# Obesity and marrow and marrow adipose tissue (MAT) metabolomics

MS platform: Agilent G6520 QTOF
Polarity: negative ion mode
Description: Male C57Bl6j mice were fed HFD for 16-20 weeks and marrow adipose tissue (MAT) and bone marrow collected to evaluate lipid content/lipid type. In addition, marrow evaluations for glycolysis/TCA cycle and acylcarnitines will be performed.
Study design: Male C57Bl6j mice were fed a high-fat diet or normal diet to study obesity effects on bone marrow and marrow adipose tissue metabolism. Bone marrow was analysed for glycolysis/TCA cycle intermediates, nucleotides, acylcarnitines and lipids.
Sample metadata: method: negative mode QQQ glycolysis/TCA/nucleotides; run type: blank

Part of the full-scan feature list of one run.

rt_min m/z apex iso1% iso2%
22.21 198.957 7.3e2 - -
22.23 504.296 8.8e2 - -
22.23 505.284 8.5e2 - -
22.25 490.284 8.2e2 - -
22.26 290.909 7.7e2 - -
22.28 464.266 6.2e2 - -
22.28 119.031 5.8e2 - -
22.31 443.021 6.6e2 - -
22.36 172.833 1.2e3 - -
22.36 191.019 7.1e2 - -
22.36 201.803 6.8e2 - -
22.38 337.898 6.4e2 - -
22.38 327.020 6.1e2 - -
22.38 477.273 5.6e2 - -
22.40 343.997 7.1e2 - -
22.40 294.890 6.3e2 - -
22.40 313.907 6.0e2 - -
22.41 198.956 7.8e2 - -
22.41 637.338 5.6e2 - -
22.43 504.301 8.6e2 - -
22.43 290.906 7.4e2 - -
22.43 449.293 5.9e2 - -
22.43 464.270 5.8e2 - -
22.48 255.822 1.2e3 - -
22.48 332.918 8.5e2 - -
22.53 289.913 9.3e2 - -
22.53 532.313 6.2e2 - -
22.53 309.102 5.4e2 - -
22.55 474.846 6.4e2 - -
22.55 477.267 6.2e2 - -
22.58 337.900 8.0e2 - -
22.60 442.018 7.7e2 - -
22.60 274.052 5.8e2 - -
22.65 289.909 9.8e2 - -
22.66 255.824 8.6e2 - -
22.66 191.023 5.9e2 - -
22.68 397.870 5.9e2 - -
22.71 170.834 1.2e3 - -
22.76 515.288 7.2e2 - -
22.76 505.283 6.6e2 - -
22.76 464.268 5.5e2 - -
22.84 426.023 9.2e2 - -
22.88 168.837 8.1e2 - -
22.89 174.829 6.6e2 - -
22.91 255.825 7.0e2 - -
22.91 130.993 6.1e2 - -
22.93 259.922 6.4e2 - -
22.93 515.282 6.1e2 - -
22.96 529.294 7.1e2 - -
22.98 335.903 1.0e3 - -
22.98 504.301 9.0e2 - -
22.98 501.265 8.4e2 - -
22.98 365.890 8.1e2 - -
22.98 532.322 6.1e2 - -
22.98 486.257 5.6e2 - -
22.98 499.281 5.5e2 - -
22.98 485.265 5.5e2 - -
22.98 260.923 5.4e2 - -
22.99 311.908 1.2e3 - -
22.99 474.844 8.7e2 - -
22.99 515.288 8.4e2 - -
22.99 134.894 6.2e2 - -
22.99 491.273 5.9e2 - -
23.01 198.955 9.1e2 - -
23.01 176.046 7.2e2 - -
23.03 504.294 1.1e3 - -
23.03 352.859 7.4e2 - -
23.03 327.020 6.0e2 - -
23.03 449.291 6.0e2 - -
23.04 155.947 7.4e2 - -
23.04 290.911 7.3e2 - -
23.04 435.290 6.9e2 - -
23.04 345.094 5.6e2 - -
23.04 281.250 5.6e2 - -
23.04 211.934 5.4e2 - -
23.06 501.271 9.8e2 45 -
23.08 530.324 1.1e3 - -
23.08 337.901 1.0e3 - -
23.08 346.882 6.4e2 - -
23.09 477.264 7.3e2 - -
23.11 395.866 6.1e2 - -
23.11 412.825 5.7e2 - -
23.13 338.899 8.6e2 - -
23.13 289.912 8.2e2 - -
23.13 505.290 6.6e2 - -
23.14 290.905 8.2e2 - -
23.14 230.917 6.9e2 - -
23.16 268.902 8.5e2 - -
23.16 397.865 6.3e2 - -
23.26 94.980 6.4e2 - -
23.29 249.032 1.2e3 - -
23.29 513.300 8.1e2 - -
23.29 337.902 7.8e2 - -
23.29 313.910 7.4e2 - -
23.31 314.908 1.1e3 - -
23.31 290.907 6.9e2 - -
23.33 470.260 5.6e2 - -
23.34 293.890 8.0e2 - -
23.34 268.899 6.6e2 - -
23.44 221.843 7.9e2 - -
